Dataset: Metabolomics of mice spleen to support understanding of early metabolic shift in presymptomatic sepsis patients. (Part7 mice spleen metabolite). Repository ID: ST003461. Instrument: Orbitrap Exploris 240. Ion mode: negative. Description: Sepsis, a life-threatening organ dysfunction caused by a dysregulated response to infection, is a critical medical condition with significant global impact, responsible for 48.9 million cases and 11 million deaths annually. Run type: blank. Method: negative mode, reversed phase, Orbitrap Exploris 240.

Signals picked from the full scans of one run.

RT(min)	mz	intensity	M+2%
1.01	130.984	2.3e4	-
1.01	522.774	2.1e4	-
1.01	130.967	2.1e4	-
1.02	168.836	6.6e4	-
1.02	322.887	5.9e4	-
1.02	310.857	5.4e4	-
1.02	134.875	5.0e4	-
1.02	437.814	4.7e4	-
1.02	136.872	4.5e4	-
1.02	158.979	4.4e4	-
1.02	421.842	4.3e4	-
1.02	291.884	3.4e4	-
1.02	136.984	3.2e4	-
1.02	149.937	3.1e4	-
1.02	324.881	2.6e4	-
1.02	178.865	2.6e4	-
1.02	478.818	2.2e4	-
1.03	102.934	9.2e4	-
1.03	152.978	8.3e4	-
1.03	130.940	2.4e4	-
1.03	470.815	2.3e4	-
1.03	538.748	2.1e4	-
1.04	130.936	2.4e4	-
1.06	494.790	4.0e4	-
1.07	248.887	2.5e4	-
1.08	100.905	2.9e4	-
1.08	416.847	2.7e4	-
1.09	322.767	2.5e4	-
1.11	119.907	7.7e4	-
1.11	75.009	7.1e4	-
1.11	312.739	6.5e4	-
1.11	314.736	6.1e4	-
1.11	200.851	4.2e4	-
1.12	201.071	9.0e4	-
1.12	203.087	6.5e4	-
1.12	166.833	5.8e4	-
1.12	159.860	5.5e4	-
1.12	203.074	4.7e4	-
1.12	269.845	2.5e4	-
1.12	121.905	2.3e4	-
